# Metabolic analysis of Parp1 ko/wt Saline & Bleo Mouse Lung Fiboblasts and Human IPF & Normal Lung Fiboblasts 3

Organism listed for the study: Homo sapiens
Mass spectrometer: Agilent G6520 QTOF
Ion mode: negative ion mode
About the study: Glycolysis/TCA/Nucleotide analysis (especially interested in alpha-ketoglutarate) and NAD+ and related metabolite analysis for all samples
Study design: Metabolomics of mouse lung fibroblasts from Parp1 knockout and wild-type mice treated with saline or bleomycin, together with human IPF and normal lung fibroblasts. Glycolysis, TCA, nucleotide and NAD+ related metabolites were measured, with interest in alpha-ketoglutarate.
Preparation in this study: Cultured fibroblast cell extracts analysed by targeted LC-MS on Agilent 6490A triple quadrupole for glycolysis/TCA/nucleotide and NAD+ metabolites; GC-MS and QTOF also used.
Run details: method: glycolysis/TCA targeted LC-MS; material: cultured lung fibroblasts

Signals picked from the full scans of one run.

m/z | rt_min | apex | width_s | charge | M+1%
332.914 | 32.20 | 6.2e2 | 50 | - | -
314.908 | 32.20 | 5.7e2 | 19 | - | -
593.976 | 32.20 | 5.6e2 | 58 | - | -
181.003 | 32.20 | 5.4e2 | 14 | - | -
281.247 | 32.22 | 1.0e3 | 40 | - | -
248.042 | 32.22 | 9.5e2 | 25 | - | -
174.987 | 32.22 | 7.6e2 | 9 | - | -
233.925 | 32.22 | 5.9e2 | 16 | - | -
1006.971 | 32.22 | 5.5e2 | 12 | - | -
288.911 | 32.24 | 1.0e3 | 12 | - | -
299.003 | 32.24 | 6.9e2 | 8 | - | -
608.098 | 32.24 | 4.9e2 | 17 | - | -
209.068 | 32.25 | 7.8e2 | 15 | - | -
858.974 | 32.25 | 5.0e2 | 55 | - | -
311.173 | 32.27 | 6.3e2 | 8 | - | -
272.880 | 32.27 | 5.7e2 | 7 | - | -
288.909 | 32.29 | 1.1e3 | 32 | - | -
941.001 | 32.29 | 8.3e2 | 112 | - | -
313.904 | 32.29 | 5.3e2 | 7 | - | -
339.033 | 32.29 | 5.0e2 | 9 | - | -
92.928 | 32.29 | 4.9e2 | 31 | - | -
286.103 | 32.29 | 4.6e2 | 12 | - | -
293.177 | 32.30 | 8.7e2 | 61 | - | -
223.018 | 32.30 | 7.5e2 | 8 | - | -
262.063 | 32.30 | 4.8e2 | 14 | - | -
263.052 | 32.32 | 1.0e3 | 47 | - | -
121.032 | 32.32 | 1.0e3 | 89 | - | -
174.954 | 32.32 | 8.0e2 | 20 | - | -
311.907 | 32.32 | 4.7e2 | 18 | - | -
272.883 | 32.34 | 8.2e2 | 15 | - | -
325.017 | 32.37 | 6.5e2 | 11 | - | -
1034.988 | 32.37 | 6.0e2 | 25 | - | -
249.973 | 32.37 | 5.7e2 | 19 | - | -
449.096 | 32.37 | 5.1e2 | 57 | - | -
195.033 | 32.37 | 4.7e2 | 7 | - | -
257.921 | 32.40 | 5.1e2 | 15 | - | -
298.998 | 32.40 | 5.0e2 | 10 | - | -
138.020 | 32.42 | 5.2e2 | 21 | - | -
417.072 | 32.44 | 7.7e2 | 11 | - | -
1006.985 | 32.45 | 6.5e2 | 10 | - | -
388.815 | 32.45 | 5.7e2 | 14 | - | -
225.079 | 32.45 | 5.2e2 | 10 | - | -
195.029 | 32.45 | 5.0e2 | 11 | - | -
284.269 | 32.47 | 9.2e2 | 9 | - | -
199.169 | 32.47 | 8.1e2 | 60 | - | -
233.921 | 32.47 | 7.3e2 | 19 | - | -
248.043 | 32.49 | 1.0e3 | 24 | - | -
199.167 | 32.49 | 5.2e2 | 7 | - | -
984.980 | 32.49 | 4.8e2 | 9 | - | -
176.987 | 32.50 | 9.5e2 | 27 | - | -
271.154 | 32.50 | 5.2e2 | 11 | - | -
989.002 | 32.50 | 4.8e2 | 5 | - | -
174.955 | 32.52 | 5.7e2 | 10 | - | -
909.997 | 32.52 | 4.7e2 | 29 | - | -
177.039 | 32.54 | 6.8e2 | 17 | - | -
276.929 | 32.54 | 5.2e2 | 11 | - | -
755.977 | 32.55 | 1.1e3 | 10 | - | -
274.051 | 32.55 | 7.9e2 | 16 | - | -
336.900 | 32.59 | 7.7e2 | 9 | - | -
325.179 | 32.59 | 5.5e2 | 13 | - | -
469.946 | 32.59 | 4.8e2 | 10 | - | -
272.885 | 32.60 | 7.3e2 | 9 | - | -
858.979 | 32.60 | 4.8e2 | 31 | - | -
780.027 | 32.64 | 9.9e2 | 37 | - | -
234.001 | 32.64 | 5.7e2 | 30 | - | -
796.014 | 32.64 | 5.7e2 | 18 | - | -
253.216 | 32.65 | 9.6e2 | 75 | - | -
223.020 | 32.67 | 6.1e2 | 21 | - | -
417.073 | 32.68 | 8.1e2 | 34 | - | -
233.924 | 32.68 | 6.1e2 | 24 | - | -
183.006 | 32.68 | 5.3e2 | 7 | - | -
136.935 | 32.70 | 9.4e2 | 153 | - | -
177.037 | 32.70 | 6.5e2 | 6 | - | -
269.241 | 32.70 | 6.3e2 | 7 | - | -
984.996 | 32.70 | 5.9e2 | 7 | - | -
1005.009 | 32.73 | 5.5e2 | 27 | - | -
387.018 | 32.73 | 4.8e2 | 15 | - | -
284.269 | 32.75 | 1.1e3 | 15 | - | -
129.091 | 32.75 | 1.1e3 | 49 | - | -
174.953 | 32.75 | 7.8e2 | 11 | - | -
174.991 | 32.77 | 8.6e2 | 20 | - | -
253.218 | 32.78 | 8.5e2 | 15 | - | -
715.974 | 32.78 | 6.8e2 | 20 | - | -
332.911 | 32.78 | 5.5e2 | 10 | - | -
173.958 | 32.80 | 9.1e2 | 28 | - | -
339.027 | 32.80 | 5.2e2 | 16 | - | -
248.040 | 32.82 | 9.9e2 | 11 | - | -
209.934 | 32.82 | 8.8e2 | 59 | - | -
185.154 | 32.82 | 5.1e2 | 19 | - | -
325.017 | 32.83 | 6.9e2 | 9 | - | -
1080.013 | 32.87 | 5.8e2 | 89 | - | -
121.032 | 32.88 | 1.1e3 | 18 | - | -
274.050 | 32.88 | 6.0e2 | 6 | - | -
272.883 | 32.88 | 5.7e2 | 31 | - | -
981.692 | 32.88 | 5.0e2 | 15 | - | -
253.213 | 32.90 | 7.0e2 | 8 | - | -
293.177 | 32.90 | 6.8e2 | 21 | - | -
314.904 | 32.90 | 5.6e2 | 25 | - | -
177.041 | 32.92 | 7.9e2 | 22 | - | -
130.088 | 32.92 | 6.7e2 | 33 | - | -
345.089 | 32.92 | 6.6e2 | 15 | - | -
311.164 | 32.92 | 5.3e2 | 10 | - | -
286.102 | 32.92 | 4.7e2 | 13 | - | -
757.977 | 32.93 | 6.7e2 | 68 | - | -
271.157 | 32.93 | 5.4e2 | 17 | - | -
357.931 | 32.95 | 7.0e2 | 85 | - | -
223.022 | 32.95 | 6.5e2 | 26 | - | -
225.080 | 32.95 | 5.8e2 | 15 | - | -
325.186 | 32.95 | 4.6e2 | 8 | - | -
138.019 | 32.97 | 5.3e2 | 33 | - | -
230.987 | 32.97 | 5.2e2 | 5 | - | -
299.003 | 33.00 | 7.5e2 | 55 | - | -
287.910 | 33.00 | 4.9e2 | 32 | - | -
253.216 | 33.02 | 8.7e2 | 19 | - | -
969.001 | 33.02 | 7.6e2 | 64 | - | -
249.973 | 33.02 | 6.5e2 | 52 | - | -
593.972 | 33.02 | 5.5e2 | 29 | - | -
113.021 | 33.02 | 5.3e2 | 83 | - | -
271.086 | 33.03 | 8.5e2 | 101 | - | -
274.051 | 33.03 | 6.6e2 | 9 | - | -
960.975 | 33.03 | 5.2e2 | 13 | - | -
332.916 | 33.03 | 4.8e2 | 15 | - | -
209.069 | 33.05 | 6.7e2 | 34 | - | -
233.926 | 33.05 | 6.3e2 | 8 | - | -
341.002 | 33.05 | 5.0e2 | 11 | - | -
248.044 | 33.07 | 1.1e3 | 11 | - | -
828.989 | 33.07 | 7.0e2 | 52 | - | -
999.007 | 33.07 | 5.7e2 | 13 | - | -
263.053 | 33.10 | 1.2e3 | 37 | - | -
325.016 | 33.12 | 7.6e2 | 41 | - | -
909.050 | 33.12 | 4.8e2 | 18 | - | -
1008.001 | 33.13 | 1.1e3 | 25 | - | -
347.009 | 33.13 | 6.2e2 | 8 | - | -
339.025 | 33.13 | 5.9e2 | 8 | - | -
171.101 | 33.15 | 1.1e3 | 93 | - | -
136.891 | 33.15 | 9.1e2 | 24 | - | -
330.914 | 33.17 | 9.2e2 | 6 | - | -
311.168 | 33.17 | 7.2e2 | 27 | - | -
984.988 | 33.17 | 5.1e2 | 9 | - | -
449.102 | 33.17 | 4.9e2 | 10 | - | -
195.028 | 33.18 | 4.8e2 | 11 | - | -
129.092 | 33.20 | 9.5e2 | 9 | - | -
449.094 | 33.20 | 4.8e2 | 16 | - | -
199.167 | 33.22 | 7.4e2 | 39 | - | -
209.065 | 33.22 | 5.5e2 | 17 | - | -
293.182 | 33.23 | 6.1e2 | 8 | - | -
257.925 | 33.23 | 5.1e2 | 8 | - | -
910.005 | 33.23 | 4.6e2 | 12 | - | -
417.077 | 33.25 | 8.2e2 | 8 | - | -
176.986 | 33.25 | 7.9e2 | 31 | - | -
116.928 | 33.25 | 4.8e2 | 31 | - | -
380.983 | 33.26 | 4.7e2 | 8 | - | -
177.042 | 33.30 | 7.3e2 | 9 | - | -
173.955 | 33.31 | 9.3e2 | 12 | - | -
174.956 | 33.31 | 8.0e2 | 36 | - | -
174.990 | 33.31 | 6.0e2 | 9 | - | -
314.905 | 33.31 | 5.6e2 | 8 | - | -
262.068 | 33.31 | 5.1e2 | 10 | - | -
130.087 | 33.31 | 4.7e2 | 10 | - | -
293.177 | 33.33 | 7.8e2 | 18 | - | -
274.052 | 33.35 | 8.4e2 | 20 | - | -
253.214 | 33.35 | 7.3e2 | 11 | - | -
150.933 | 33.35 | 6.2e2 | 34 | - | -
257.927 | 33.35 | 6.1e2 | 8 | - | -
271.153 | 33.35 | 5.8e2 | 16 | - | -
183.003 | 33.35 | 5.1e2 | 16 | - | -
985.002 | 33.36 | 5.6e2 | 5 | - | -
968.990 | 33.36 | 5.4e2 | 15 | - | -
858.976 | 33.38 | 5.9e2 | 32 | - | -
884.003 | 33.38 | 5.7e2 | 41 | - | -
192.954 | 33.38 | 4.8e2 | 15 | - | -
332.915 | 33.40 | 5.9e2 | 19 | - | -
1036.070 | 33.40 | 4.6e2 | 7 | - | -
469.944 | 33.41 | 5.1e2 | 14 | - | -
1080.005 | 33.41 | 4.7e2 | 6 | - | -
211.064 | 33.46 | 5.2e2 | 43 | - | -
969.006 | 33.46 | 5.2e2 | 7 | - | -
332.912 | 33.46 | 5.0e2 | 9 | - | -
1177.230 | 33.50 | 5.0e2 | 18 | - | -
312.909 | 33.51 | 1.0e3 | 10 | - | -
130.087 | 33.51 | 5.0e2 | 6 | - | -
209.070 | 33.53 | 7.5e2 | 18 | - | -
299.004 | 33.55 | 6.7e2 | 8 | - | -
257.928 | 33.55 | 5.4e2 | 6 | - | -
982.393 | 33.55 | 5.2e2 | 9 | - | -
312.905 | 33.58 | 9.0e2 | 11 | - | -
233.923 | 33.58 | 5.7e2 | 26 | - | -
262.059 | 33.60 | 5.9e2 | 24 | - | -
174.989 | 33.61 | 8.6e2 | 7 | - | -
305.018 | 33.61 | 6.9e2 | 74 | - | -
1036.056 | 33.61 | 5.7e2 | 16 | - | -
281.248 | 33.63 | 1.2e3 | 108 | - | -
1008.011 | 33.63 | 1.1e3 | 7 | - | -
121.032 | 33.63 | 9.9e2 | 31 | - | -
999.017 | 33.63 | 7.5e2 | 172 | - | -
994.028 | 33.63 | 7.1e2 | 134 | - | -
234.921 | 33.63 | 6.8e2 | 54 | - | -
593.979 | 33.63 | 6.5e2 | 12 | - | -
380.997 | 33.63 | 5.3e2 | 6 | - | -
287.911 | 33.63 | 5.0e2 | 5 | - | -
